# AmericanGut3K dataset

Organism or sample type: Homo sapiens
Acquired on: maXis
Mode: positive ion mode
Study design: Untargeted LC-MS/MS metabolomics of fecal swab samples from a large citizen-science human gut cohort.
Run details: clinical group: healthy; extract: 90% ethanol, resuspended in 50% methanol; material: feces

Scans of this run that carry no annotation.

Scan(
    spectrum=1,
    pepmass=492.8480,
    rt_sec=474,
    mz=[85.0995,86.0622,87.0433,89.0580,105.0352,109.0967,115.0497,124.0770,133.0846,142.0871,149.0168,159.0776,177.1107,249.1580,267.2661,298.1565,311.2927,312.2985,362.2393,375.1160,377.1924,490.4352],
    abundance=[34,49,31,155,30,44,30,31,122,31,39,30,129,31,60,31,999,187,36,36,30,71]
)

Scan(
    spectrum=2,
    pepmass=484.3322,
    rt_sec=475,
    mz=[83.0842,87.0434,89.0586,115.1141,133.0844,166.0901,177.1117,188.1055,222.1470,232.1293,267.2654,283.1851,311.2946,312.2952,313.2676,313.2992,319.7070,343.7675,421.2368,464.4188,481.3401,481.5484],
    abundance=[38,35,65,31,31,86,30,48,42,38,90,31,999,239,32,83,31,37,32,43,60,31]
)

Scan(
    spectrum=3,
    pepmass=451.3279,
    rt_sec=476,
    mz=[89.0574,89.9779,98.9832,99.0817,99.1141,109.1012,118.0934,133.0848,175.0995,177.1134,199.1276,201.1174,221.1422,268.2646,311.2959,312.2991,313.3062,318.2016,344.1909,348.1542,353.2414,451.3264],
    abundance=[247,61,159,146,76,61,112,402,141,366,88,94,115,79,999,694,76,83,67,58,70,97]
)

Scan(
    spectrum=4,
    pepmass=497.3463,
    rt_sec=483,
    mz=[86.0971,98.9832,153.0012,243.2719,264.0625,269.2924,309.2724,311.2964,369.3542,436.3851,480.4405,483.3328,494.4619,494.5658,494.7603,495.4381,495.5609,497.3450],
    abundance=[11,11,10,14,18,10,11,69,9,11,10,9,10,102,9,26,24,999]
)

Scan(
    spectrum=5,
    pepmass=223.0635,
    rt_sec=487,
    mz=[83.0887,95.0856,103.0386,137.9677,138.9672,149.1305,153.9812,155.9752,166.1305,177.9552,191.0011,200.9715,204.1761,206.1919,206.9925,207.0276,208.0272,209.0073,211.0144,223.0664],
    abundance=[203,161,147,321,203,133,161,224,238,217,168,342,147,161,154,133,133,489,133,999]
)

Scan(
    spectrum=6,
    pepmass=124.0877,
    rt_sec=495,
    mz=[83.0582,124.0860],
    abundance=[37,999]
)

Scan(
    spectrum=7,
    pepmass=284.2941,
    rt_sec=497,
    mz=[98.0960,133.0827,206.1688,212.1986,231.8976,248.1570,259.8918,284.2980],
    abundance=[93,79,86,62,79,79,55,999]
)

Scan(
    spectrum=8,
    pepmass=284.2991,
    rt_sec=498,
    mz=[128.1220,133.0875,189.1624,214.2101,240.2662,242.2822,243.2885,259.8936,267.1587,284.2982],
    abundance=[131,92,92,110,70,64,52,67,82,999]
)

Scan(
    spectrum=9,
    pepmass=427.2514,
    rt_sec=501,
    mz=[81.0693,87.0436,109.1001,115.9251,127.1107,165.0931,166.0717,179.0013,182.9813,194.9982,210.9840,212.9996,215.9913,229.0033,249.1570,267.2657,279.0898,285.2810,287.2168,393.3689,411.3747,427.2514],
    abundance=[30,52,999,38,229,34,34,44,42,32,38,43,39,49,32,31,32,78,40,114,57,248]
)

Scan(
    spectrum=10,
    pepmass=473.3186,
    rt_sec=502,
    mz=[98.9811,147.1203,173.0354,249.0690,250.0728,304.8387,305.1319,306.1336,361.1945,362.1430,362.1960,363.1978,417.2516,418.2572,471.3267,473.3189],
    abundance=[24,25,52,501,68,25,430,142,999,23,238,27,484,125,75,534]
)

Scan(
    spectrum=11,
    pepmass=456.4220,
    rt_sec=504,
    mz=[81.9588,109.0628,119.0810,171.1388,270.3142,313.2804,315.2982,317.2965,340.3223,353.2927,367.7060,367.7954,396.8431,436.4258,438.4113,448.3429,453.4256,453.4829,454.4413,456.4230],
    abundance=[45,55,53,47,64,60,34,60,73,58,43,85,62,38,58,55,36,41,58,999]
)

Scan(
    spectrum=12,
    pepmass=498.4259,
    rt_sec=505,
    mz=[84.0784,98.9811,109.0977,123.1195,135.1196,149.1364,161.1276,173.0724,203.1363,227.1441,232.2019,248.0510,339.3298,340.2842,369.3451,458.7625,461.2163,493.2306,495.4744,495.5452,495.5754,496.4584],
    abundance=[229,550,246,296,220,347,246,220,322,279,305,262,254,246,474,262,229,262,271,491,999,254]
)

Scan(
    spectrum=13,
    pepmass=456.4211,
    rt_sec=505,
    mz=[93.0644,135.1117,171.0166,171.1045,173.0234,213.1596,231.1577,243.1859,270.1683,292.2260,300.2089,315.8724,369.2307,436.4221,439.3907,453.6842,454.4205,456.4214],
    abundance=[42,39,39,58,50,44,37,73,58,58,35,52,54,31,33,35,37,999]
)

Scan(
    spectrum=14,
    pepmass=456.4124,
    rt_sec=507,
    mz=[108.0794,137.1402,147.1128,161.1268,185.1113,192.1508,217.1807,240.2063,255.2301,263.2306,284.2441,285.2055,309.2699,329.2339,347.1829,348.1809,369.3594,436.4216,454.4266],
    abundance=[723,999,383,361,446,404,595,489,425,446,383,489,553,361,723,446,553,340,786]
)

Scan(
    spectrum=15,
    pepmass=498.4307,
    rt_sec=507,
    mz=[86.0964,98.9876,112.0857,133.0845,137.1323,158.0768,161.1345,175.1482,231.1483,235.2450,250.2216,257.2276,319.2179,327.1974,329.3180,367.7112,369.3544,370.3590,457.3625,495.4688,495.5706,498.4327],
    abundance=[102,83,107,59,80,72,53,48,69,61,67,86,51,74,53,45,77,56,66,62,120,999]
)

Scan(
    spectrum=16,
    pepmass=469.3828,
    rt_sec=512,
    mz=[93.0713,137.1319,173.0317,180.1382,240.2724,270.2355,301.2110,352.1407,354.3598,361.2015,393.3467,420.4261,423.3354,463.6987,466.2971,466.4188,466.4834,466.5364,467.3328,467.4996,467.5381,469.3883],
    abundance=[63,46,98,66,63,52,70,50,61,63,55,70,61,55,94,79,70,179,273,92,177,999]
)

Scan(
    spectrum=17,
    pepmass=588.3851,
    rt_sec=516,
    mz=[86.0648,87.0439,115.0752,117.0900,137.1086,144.1008,145.0872,156.9549,173.1490,175.1368,184.2060,227.1992,233.1760,255.2325,310.3086,500.4502,585.4434,585.6514,586.0412,586.4216,586.4858,588.3855],
    abundance=[78,252,70,116,102,94,76,68,128,218,90,300,78,74,96,76,84,68,76,150,98,999]
)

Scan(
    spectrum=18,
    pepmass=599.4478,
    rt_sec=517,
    mz=[81.0305,86.1043,87.0436,101.0902,115.1105,117.0934,173.1560,175.1276,185.1199,189.1503,191.1365,195.0104,215.1535,232.2100,243.1694,311.2234,448.7392,483.0127,596.3762,596.4278,597.4308,599.4456],
    abundance=[105,56,264,64,85,153,86,59,67,49,50,73,47,53,80,50,53,47,74,65,52,999]
)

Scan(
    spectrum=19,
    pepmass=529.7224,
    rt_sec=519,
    mz=[99.0786,101.0942,108.0838,115.0712,117.0906,137.1100,146.1118,156.0969,171.1020,175.1326,204.1553,233.1718,251.1794,255.2298,282.9774,290.2918,317.3030,336.3235,339.3263,353.2114,527.3998,527.5165],
    abundance=[114,82,228,102,999,130,152,55,68,483,134,159,70,96,75,64,71,57,116,77,175,95]
)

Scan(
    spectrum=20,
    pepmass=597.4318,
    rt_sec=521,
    mz=[81.0298,85.0988,87.0410,101.0991,117.0930,132.0790,133.0841,149.0936,173.1534,175.1370,215.1424,224.1695,227.1999,272.7003,278.2031,311.3089,312.3322,359.1563,502.6671,543.3608,594.5971,597.4323],
    abundance=[44,37,136,28,27,35,60,27,62,35,28,28,31,30,28,87,30,28,28,28,56,999]
)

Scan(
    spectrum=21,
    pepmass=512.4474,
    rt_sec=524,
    mz=[125.0972,135.1186,136.1201,142.0281,147.1198,148.1199,149.1309,176.9621,215.1797,229.1977,284.1826,310.3160,389.2187,394.0540,397.3827,467.3506,493.4646,494.4771,509.5517,510.4310,510.4822,512.4448],
    abundance=[43,106,47,37,55,41,70,45,75,45,45,40,45,47,108,40,52,40,145,104,96,999]
)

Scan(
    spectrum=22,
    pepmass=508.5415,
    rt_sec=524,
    mz=[85.0833,159.1152,185.1358,195.1392,197.2243,199.0936,199.1451,200.1426,224.1190,227.1983,235.9995,256.2696,283.2647,312.3232,358.7899,359.1772,394.1663,408.0798,492.4108,505.5063,506.4257,506.4832],
    abundance=[316,354,443,316,316,392,556,341,481,379,316,822,354,316,481,316,367,329,632,379,531,999]
)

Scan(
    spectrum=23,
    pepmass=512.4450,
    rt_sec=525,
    mz=[85.0500,85.1056,98.9849,133.1052,157.1225,221.1401,221.2294,257.2329,257.2658,275.2940,284.2638,382.4080,383.3728,397.3784,398.4018,424.7245,509.4776,509.5448,509.5867,510.4277,510.5054,512.4452],
    abundance=[41,51,58,77,59,60,42,52,49,38,53,41,49,88,72,38,96,67,82,78,49,999]
)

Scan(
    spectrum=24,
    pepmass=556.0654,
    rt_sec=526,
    mz=[81.0295,81.0760,99.0793,117.0901,175.1269,186.1249,190.9022,215.1445,227.0435,233.1778,282.2812,283.2720,452.4433,473.3878,487.3228,512.4555,535.5273,553.4058,553.8503,554.3448,554.4126,554.4733],
    abundance=[360,173,140,324,137,463,170,229,92,148,120,137,92,128,148,165,100,999,142,100,698,176]
)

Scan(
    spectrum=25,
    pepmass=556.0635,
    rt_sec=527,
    mz=[81.0321,87.0476,117.0897,175.0709,175.1330,186.1234,215.1513,233.1774,235.1908,238.2547,239.1625,244.1849,271.2675,282.2789,283.2714,302.2217,311.2932,398.7815,512.4473,513.4381,553.4096,554.4087],
    abundance=[417,149,661,137,498,326,469,463,114,111,134,137,215,151,114,119,175,154,242,181,999,446]
)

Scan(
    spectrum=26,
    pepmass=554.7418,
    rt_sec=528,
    mz=[77.0581,81.0289,115.0784,117.0906,146.1191,157.1021,166.1288,175.1319,186.1229,215.1430,233.1737,244.1674,265.2453,273.1880,282.2881,291.1135,291.2089,417.4070,426.3473,512.4488,513.4503,552.5245],
    abundance=[121,124,173,999,106,112,203,718,469,294,578,194,145,127,124,109,136,127,115,505,157,260]
)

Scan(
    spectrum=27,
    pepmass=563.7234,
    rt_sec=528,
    mz=[90.0572,117.0900,168.1443,175.1282,175.1516,186.1107,213.1548,233.1759,254.2599,271.1978,282.2837,299.3030,310.3075,325.8848,327.3319,351.2327,458.2935,525.3593,557.3529,560.3915,561.3247,561.3820],
    abundance=[180,470,186,415,186,180,202,306,186,240,884,279,650,180,197,180,191,186,207,202,999,207]
)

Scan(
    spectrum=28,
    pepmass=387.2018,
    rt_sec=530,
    mz=[184.1251,223.0614,225.0248,227.2284,245.1080,252.9902,285.0079,321.2421,327.2675,339.3450,359.8681,371.3762,385.2538,385.3457,387.1983],
    abundance=[87,67,49,75,96,61,67,72,64,101,93,75,229,64,999]
)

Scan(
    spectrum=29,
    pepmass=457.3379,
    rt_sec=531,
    mz=[113.1326,119.0826,125.0937,171.0208,184.1125,189.0856,194.0367,208.2190,230.1902,234.1863,241.1886,267.2910,290.8279,309.2565,366.3388,369.3575,384.3577,414.2743,439.3929,440.4111,455.1418,455.4019],
    abundance=[500,369,478,891,456,608,543,630,652,369,413,738,695,369,674,521,434,478,999,695,695,717]
)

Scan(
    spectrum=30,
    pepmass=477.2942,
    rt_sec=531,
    mz=[98.9827,116.9946,117.0944,149.0285,159.1188,253.0450,267.1691,309.1093,346.1743,350.2816,364.1804,365.1669,366.1810,383.1683,421.2315,427.2103,435.3598,436.3503,460.3101,474.3128,475.3159,475.5000],
    abundance=[999,108,32,28,29,95,85,33,28,39,31,35,35,31,154,32,241,36,34,61,31,97]
)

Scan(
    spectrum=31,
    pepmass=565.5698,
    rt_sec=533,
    mz=[117.0929,120.8314,166.1278,175.1308,187.1120,215.1081,215.1418,228.8014,233.1786,263.8451,282.2797,283.2799,284.2822,299.3069,309.3238,310.3112,311.3123,327.3353,333.9587,546.5283,563.4138,565.5699],
    abundance=[287,90,141,178,101,114,106,96,199,93,491,252,85,159,159,943,173,207,85,128,96,999]
)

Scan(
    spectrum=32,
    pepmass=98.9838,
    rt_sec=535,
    mz=[93.3381,98.9832],
    abundance=[30,999]
)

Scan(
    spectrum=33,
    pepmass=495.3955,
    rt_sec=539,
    mz=[87.0427,98.9841,106.0630,116.9948,127.8941,131.0342,157.1184,184.2133,192.1039,267.1682,268.1769,353.1005,410.3744,435.3564,452.4246,454.3434,457.3379,478.3874,492.4599,493.2279,493.4420,493.5491],
    abundance=[75,999,62,155,75,92,67,107,67,130,70,70,80,184,72,65,152,65,117,87,239,70]
)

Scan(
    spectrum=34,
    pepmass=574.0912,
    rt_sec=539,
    mz=[81.0287,87.0416,101.0944,108.0893,116.8890,117.0919,175.1323,186.1229,215.1449,233.1736,244.1639,273.1877,291.2156,291.7179,309.2256,313.3032,465.3478,523.3822,527.3541,557.4603,571.4249,572.4341],
    abundance=[207,274,230,139,142,999,982,464,467,667,366,135,298,207,207,142,237,152,156,163,369,196]
)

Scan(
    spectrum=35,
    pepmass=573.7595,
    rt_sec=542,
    mz=[81.0311,87.0428,99.0818,115.0783,117.0892,118.0953,157.0993,175.1316,176.1430,199.1750,215.1503,233.1761,244.1656,291.2313,302.2144,307.0182,331.2105,386.3772,389.2468,398.2863,447.2951,571.4142],
    abundance=[225,143,203,147,999,106,128,884,134,95,117,283,134,110,123,112,97,112,106,104,141,344]
)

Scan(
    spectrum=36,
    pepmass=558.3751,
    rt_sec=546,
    mz=[87.0466,90.9741,100.9874,124.0866,125.0859,175.1369,186.1219,188.8975,282.2727,311.2986,371.2270,447.2691,448.1609,497.4616,510.4260,514.3796,527.5064,545.0241,556.3767,556.4312,556.5262,558.3727],
    abundance=[511,232,217,790,349,201,426,194,240,209,217,310,240,256,302,263,256,317,364,302,310,999]
)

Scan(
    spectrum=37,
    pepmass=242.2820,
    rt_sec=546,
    mz=[85.1003,224.1165,242.2844],
    abundance=[108,18,999]
)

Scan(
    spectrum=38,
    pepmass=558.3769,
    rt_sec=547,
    mz=[87.0436,117.0902,124.0790,134.1014,145.0872,153.1295,183.0232,261.1847,279.0815,283.2630,284.2906,311.3036,333.3316,391.2007,503.3359,515.3309,541.4626,556.3775,556.4223,556.4737,556.5277,558.3813],
    abundance=[833,687,333,333,427,343,395,395,385,677,479,510,333,406,364,375,416,354,489,479,437,999]
)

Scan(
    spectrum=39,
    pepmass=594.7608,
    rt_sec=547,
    mz=[81.0334,87.0426,99.0807,117.0902,146.1122,157.1219,175.1293,186.1220,215.1443,233.1740,244.1630,291.2127,310.3082,328.3362,389.2636,545.5096,573.5072,576.5711,576.6046,591.4770,592.4736,592.5178],
    abundance=[194,572,120,999,179,159,501,319,387,569,253,168,293,117,131,122,131,151,157,236,185,125]
)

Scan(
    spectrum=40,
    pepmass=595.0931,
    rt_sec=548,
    mz=[81.0298,87.0423,101.0967,117.0902,137.1088,145.0872,175.1312,176.1381,186.1241,204.1534,215.1432,233.1730,235.1868,244.1648,273.1908,291.2144,310.3106,311.3274,371.2354,389.2508,593.4957,593.5851],
    abundance=[154,168,89,999,144,81,417,139,245,102,86,339,90,126,89,175,170,83,93,114,88,154]
)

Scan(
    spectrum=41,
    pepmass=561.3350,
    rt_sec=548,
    mz=[84.0445,117.0911,124.0856,195.1881,227.1987,279.2335,281.2967,282.2802,283.1861,283.2766,299.3063,300.3161,309.3247,310.2587,310.3102,311.3110,327.3385,494.0076,536.8654,559.3826,559.4698,561.3289],
    abundance=[27,41,99,22,23,28,99,886,25,36,164,31,154,27,999,28,197,27,34,317,55,248]
)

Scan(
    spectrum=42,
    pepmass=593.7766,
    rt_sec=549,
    mz=[87.0405,99.0818,117.0901,146.1112,157.1061,175.1336,186.1258,206.1428,215.1450,233.1736,243.1614,255.1549,273.1908,291.2247,309.2852,309.3208,310.3091,311.3128,327.3407,371.2341,574.5472,591.4842],
    abundance=[201,233,999,188,195,891,466,198,169,862,134,134,175,201,140,335,712,150,134,175,137,207]
)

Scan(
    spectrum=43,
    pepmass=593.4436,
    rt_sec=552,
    mz=[81.0310,99.0800,101.0963,108.0882,115.0749,117.0904,118.0920,157.1295,166.1270,175.1340,186.1244,215.1465,233.1747,244.1644,291.2160,310.3114,311.2949,331.7269,465.3401,590.5534,591.3710,591.4694],
    abundance=[204,122,124,128,118,999,159,116,212,240,328,338,538,214,137,404,137,112,120,112,112,151]
)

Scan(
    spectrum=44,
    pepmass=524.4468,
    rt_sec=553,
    mz=[98.9842,109.1044,118.0955,175.1519,190.9032,213.8086,219.1785,242.1606,270.3141,299.0598,311.2743,379.4163,396.3697,429.4268,465.0571,504.4629,509.3918,521.4330,521.4872,522.4911,522.5952,524.4479],
    abundance=[65,55,60,70,317,110,67,60,65,57,72,65,87,60,65,80,82,115,135,127,999,644]
)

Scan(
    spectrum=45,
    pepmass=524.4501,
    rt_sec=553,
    mz=[114.0901,117.0900,147.0956,161.1324,215.1760,228.1999,229.1459,251.1459,267.2148,283.2657,311.2819,360.2759,459.2552,483.4477,495.5075,504.4449,504.5128,521.4672,521.5886,522.4549,522.5999,524.4457],
    abundance=[52,63,46,91,45,48,43,50,41,45,52,48,46,50,48,59,48,113,91,182,999,648]
)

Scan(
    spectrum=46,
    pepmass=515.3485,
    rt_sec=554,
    mz=[84.0408,85.0993,98.9850,100.1107,130.0627,169.9215,198.0751,226.0755,233.2329,256.2621,263.2496,267.1758,316.9556,393.7585,457.3349,469.3978,483.4268,512.4430,512.5255,512.8657,513.3597,513.4321],
    abundance=[384,269,999,269,509,240,259,259,240,288,307,423,336,365,298,240,250,999,480,327,279,845]
)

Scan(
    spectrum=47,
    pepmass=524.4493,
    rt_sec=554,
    mz=[77.0376,104.0871,108.1008,133.0855,177.1318,183.2063,190.9013,208.9121,209.1311,215.1964,217.2020,283.2610,295.8542,311.2993,327.2115,508.5162,521.5027,522.3234,522.3906,522.4807,522.5967,524.4462],
    abundance=[41,71,48,78,39,39,102,56,50,39,42,42,41,77,41,44,44,54,44,176,936,999]
)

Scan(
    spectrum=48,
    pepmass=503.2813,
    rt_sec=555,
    mz=[97.0675,145.0966,227.1924,231.1128,236.1187,263.8359,282.2925,363.1139,390.2251,400.3152,457.2694,458.2701,461.3683,463.3842,486.4158,501.3087,501.3528,501.4075,501.4768,501.5108,503.2819],
    abundance=[79,95,58,53,45,79,61,42,42,55,79,69,61,85,137,50,198,116,127,344,999]
)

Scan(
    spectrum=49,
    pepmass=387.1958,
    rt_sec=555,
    mz=[109.0611,135.1214,137.1335,146.0646,162.0990,187.1543,217.1933,223.0697,333.1988,339.3438,341.1972,342.1989,385.1714,385.2613,385.3490,387.1979],
    abundance=[61,52,43,66,72,70,63,56,36,127,66,38,81,359,179,999]
)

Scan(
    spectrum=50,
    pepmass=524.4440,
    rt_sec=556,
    mz=[83.0847,84.0769,98.9825,115.0794,140.1543,190.9037,208.9100,227.2009,254.2490,257.2260,270.2810,270.3166,290.8258,327.1992,371.3354,395.3601,502.4545,521.4929,522.4308,522.4641,522.5964,524.4489],
    abundance=[62,36,36,38,45,184,63,43,59,58,68,37,37,46,38,64,45,56,62,132,805,999]
)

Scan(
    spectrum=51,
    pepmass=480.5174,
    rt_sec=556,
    mz=[97.1011,98.9809,100.9888,145.1024,174.0706,185.1329,211.2234,222.1454,225.1304,267.1668,283.1761,303.1392,346.8024,369.7921,400.3311,436.3620,449.4082,477.4388,478.4406,478.4990,478.5502,480.5138],
    abundance=[65,483,78,93,50,59,52,61,50,74,61,52,54,54,52,69,52,76,999,63,100,691]
)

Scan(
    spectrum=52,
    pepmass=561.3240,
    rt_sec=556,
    mz=[81.0671,87.0409,123.1255,124.0873,133.1026,174.1318,192.8858,195.1354,244.1794,265.1731,281.2987,282.2802,309.3357,310.3111,311.3070,503.4335,559.3113,559.3772,559.4579,559.5172,559.5577,561.3211],
    abundance=[71,69,90,314,88,84,97,69,97,69,116,949,97,999,99,80,146,754,131,153,101,357]
)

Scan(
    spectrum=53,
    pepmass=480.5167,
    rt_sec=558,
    mz=[87.0412,97.0978,98.9829,116.9940,124.9351,133.0892,143.0927,145.0875,191.1748,228.2310,256.2582,282.2860,283.2633,299.2398,318.0504,344.3406,374.2240,388.9983,475.1766,477.4376,478.4407,480.5170],
    abundance=[82,85,335,110,66,99,91,74,88,66,151,66,66,66,266,112,74,77,71,115,730,999]
)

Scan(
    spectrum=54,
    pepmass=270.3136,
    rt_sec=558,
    mz=[137.1391,270.3149],
    abundance=[76,999]
)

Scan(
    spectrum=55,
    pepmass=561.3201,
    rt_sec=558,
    mz=[119.0874,124.0841,282.2774,296.2921,298.3144,299.2932,308.2920,309.3272,310.3102,311.3167,350.2653,383.3582,440.3637,515.3191,518.4023,526.1024,543.3885,558.5156,559.3829,559.4600,559.5196,561.3243],
    abundance=[94,220,575,58,65,79,92,218,581,74,63,63,81,146,97,63,61,63,999,70,103,640]
)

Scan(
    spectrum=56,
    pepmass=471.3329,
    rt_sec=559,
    mz=[84.0424,86.0936,87.0432,95.0881,122.0954,145.0609,201.1588,203.1033,243.2060,307.3123,317.1431,319.2443,329.2715,385.3762,437.3879,452.4175,468.5398,469.3136,469.3795,469.4161,469.4609,471.3316],
    abundance=[64,130,79,79,48,64,44,50,61,48,53,64,46,50,53,50,88,48,46,72,46,999]
)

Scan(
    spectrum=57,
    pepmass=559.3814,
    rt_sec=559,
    mz=[124.0853,138.0948,157.1009,169.1548,185.1163,188.0746,252.2640,291.2731,307.0409,353.0742,386.3786,411.2929,463.5181,479.3102,498.4837,515.3218,538.5150,556.4216,556.5289,557.4817,557.5309,559.3812],
    abundance=[338,134,102,113,109,174,113,102,105,109,98,131,109,102,127,378,127,149,196,127,164,999]
)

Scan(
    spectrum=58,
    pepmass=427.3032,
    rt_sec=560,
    mz=[85.0284,85.1017,109.0962,121.0317,136.0757,159.0772,165.0879,191.0731,205.1185,208.1369,217.1971,269.2446,275.2065,283.2440,337.2989,337.3304,354.3314,383.7823,402.3026,424.3823,424.4474,427.2988],
    abundance=[107,61,75,64,56,59,85,67,69,61,64,91,69,53,72,56,53,96,53,56,59,999]
)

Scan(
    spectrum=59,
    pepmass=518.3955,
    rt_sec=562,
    mz=[84.0441,98.9840,130.0834,133.1023,159.1185,183.1171,190.9025,209.0232,267.1366,267.1729,268.1714,300.0628,305.2906,318.1392,501.5167,503.4303,515.3566,515.4404,515.5140,516.3004,516.3497,516.4559],
    abundance=[738,442,102,92,85,95,116,99,95,184,139,82,92,99,122,88,999,340,197,119,251,217]
)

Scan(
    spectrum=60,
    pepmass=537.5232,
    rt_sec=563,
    mz=[87.0430,98.9859,117.0895,182.9268,227.0297,254.2878,265.0267,279.1829,281.3029,282.2801,283.2784,299.3050,310.1905,419.2365,497.2720,517.4653,518.4894,534.5021,534.8905,535.4620,535.5034,535.8672],
    abundance=[141,70,61,84,61,67,61,53,93,999,162,346,63,78,61,65,86,103,72,67,89,70]
)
